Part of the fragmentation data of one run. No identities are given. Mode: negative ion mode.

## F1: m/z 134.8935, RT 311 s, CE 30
{99.924(1%) | 134.894(100%)}

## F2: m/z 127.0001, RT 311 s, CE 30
{76.891(88%) | 80.964(89%) | 83.103(100%) | 90.084(80%) | 104.026(80%) | 113.979(75%) | 118.090(70%) | 123.906(74%)}

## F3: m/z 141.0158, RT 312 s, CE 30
{103.435(49%) | 131.960(46%) | 134.714(46%) | 141.019(100%)}

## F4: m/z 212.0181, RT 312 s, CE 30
{92.049(34%) | 134.027(6%) | 136.043(21%) | 141.000(32%) | 146.097(51%) | 148.112(100%) | 156.011(24%)}

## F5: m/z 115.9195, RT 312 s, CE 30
{89.013(100%) | 99.925(15%) | 115.919(98%)}

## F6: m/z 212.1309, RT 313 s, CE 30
{92.049(28%) | 134.027(6%) | 136.043(22%) | 141.000(28%) | 146.096(43%) | 148.112(100%) | 156.011(21%)}

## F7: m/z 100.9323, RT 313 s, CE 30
{99.925(67%) | 100.932(100%)}

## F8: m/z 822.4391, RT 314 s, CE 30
{78.958(51%) | 99.925(14%) | 114.948(5%) | 115.920(12%) | 141.959(22%) | 177.913(4%) | 178.884(5%) | 179.891(31%) | 180.900(5%) | 181.907(5%) | 196.894(50%) | 219.922(6%) | 239.238(31%) | 303.233(36%) | 304.253(6%) | 375.230(47%) | 393.241(4%) | 459.163(5%) | 460.167(5%) | 483.125(4%) | 500.190(5%) | 502.203(35%) | 536.210(4%) | 667.296(4%) | 679.465(5%) | 762.393(47%) | 804.426(26%) | 822.440(100%)}

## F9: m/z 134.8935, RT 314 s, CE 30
{94.783(1%) | 97.980(1%) | 99.924(2%) | 134.894(100%)}

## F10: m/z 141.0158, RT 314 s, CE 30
{72.902(50%) | 73.488(50%) | 87.600(48%) | 114.009(100%) | 124.270(48%) | 139.195(74%) | 141.020(99%)}

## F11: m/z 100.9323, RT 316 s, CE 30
{94.058(1%) | 100.932(100%)}

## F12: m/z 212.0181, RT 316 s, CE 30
{92.049(32%) | 134.027(6%) | 136.043(21%) | 141.000(30%) | 146.096(46%) | 148.112(100%) | 156.012(22%)}

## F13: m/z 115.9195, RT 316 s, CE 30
{89.013(65%) | 99.924(17%) | 115.919(100%)}

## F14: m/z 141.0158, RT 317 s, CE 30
{71.885(24%) | 93.889(26%) | 110.860(23%) | 141.019(100%)}

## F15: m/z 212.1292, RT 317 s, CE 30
{92.049(29%) | 134.027(5%) | 136.043(23%) | 141.000(32%) | 146.097(40%) | 148.112(100%) | 156.011(19%)}

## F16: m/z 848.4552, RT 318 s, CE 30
{78.958(65%) | 99.924(19%) | 100.932(6%) | 114.948(7%) | 115.919(7%) | 141.959(31%) | 178.883(17%) | 179.891(48%) | 180.899(6%) | 181.906(9%) | 196.894(47%) | 204.923(7%) | 205.931(8%) | 219.923(4%) | 262.964(5%) | 265.254(28%) | 303.233(31%) | 375.231(6%) | 397.838(4%) | 401.246(47%) | 419.258(8%) | 485.179(5%) | 486.187(8%) | 526.202(6%) | 528.221(33%) | 788.410(48%) | 830.443(28%) | 848.455(100%)}

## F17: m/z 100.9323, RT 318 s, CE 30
{77.343(1%) | 92.597(1%) | 100.932(100%)}

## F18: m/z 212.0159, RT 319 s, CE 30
{92.049(29%) | 134.027(6%) | 136.043(17%) | 141.000(31%) | 146.096(44%) | 148.112(100%) | 156.012(19%)}

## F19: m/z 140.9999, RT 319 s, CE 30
{77.548(82%) | 80.371(80%) | 111.381(88%) | 114.009(100%) | 130.724(85%)}

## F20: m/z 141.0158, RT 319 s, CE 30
{106.725(51%) | 110.475(49%) | 114.008(72%) | 141.020(100%)}

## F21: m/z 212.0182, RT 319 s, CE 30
{92.049(29%) | 134.027(6%) | 136.043(20%) | 141.000(33%) | 146.096(45%) | 148.112(100%) | 156.011(18%)}

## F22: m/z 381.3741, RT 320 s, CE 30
{95.341(1%) | 381.374(100%)}

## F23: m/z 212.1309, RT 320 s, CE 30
{92.049(26%) | 134.027(5%) | 136.043(21%) | 141.000(27%) | 146.097(42%) | 148.112(100%) | 156.011(19%)}

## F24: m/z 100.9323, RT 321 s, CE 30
{70.382(1%) | 98.035(2%) | 100.932(100%)}

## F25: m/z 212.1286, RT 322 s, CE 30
{92.049(25%) | 134.027(5%) | 136.043(19%) | 141.001(26%) | 146.097(43%) | 148.112(100%) | 156.012(18%)}

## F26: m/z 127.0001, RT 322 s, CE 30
{71.101(74%) | 79.891(73%) | 85.984(79%) | 93.901(100%) | 101.869(83%) | 106.875(82%) | 107.041(74%) | 109.077(77%) | 111.003(73%) | 114.064(75%) | 121.162(73%) | 124.005(74%)}

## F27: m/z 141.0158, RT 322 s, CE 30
{81.548(46%) | 114.009(54%) | 141.019(100%)}

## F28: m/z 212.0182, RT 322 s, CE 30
{92.049(28%) | 136.043(21%) | 141.000(32%) | 146.096(45%) | 148.112(100%) | 156.011(20%)}

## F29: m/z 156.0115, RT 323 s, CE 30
{78.972(2%) | 79.980(2%) | 92.049(41%) | 156.012(100%)}

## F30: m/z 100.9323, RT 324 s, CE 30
{99.925(85%) | 100.932(100%)}

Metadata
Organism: Homo sapiens
MS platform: Thermo Q Exactive HF hybrid Orbitrap
Preparation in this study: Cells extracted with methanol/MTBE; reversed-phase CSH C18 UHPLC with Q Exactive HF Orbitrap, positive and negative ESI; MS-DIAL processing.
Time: 6 days
Mass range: lowmz
Method: reversed phase C18, negative mode
Treatment: fatty acid supplementation
Material: iPSC-derived cardiomyocytes
Genotype: HADHA mutant
Study: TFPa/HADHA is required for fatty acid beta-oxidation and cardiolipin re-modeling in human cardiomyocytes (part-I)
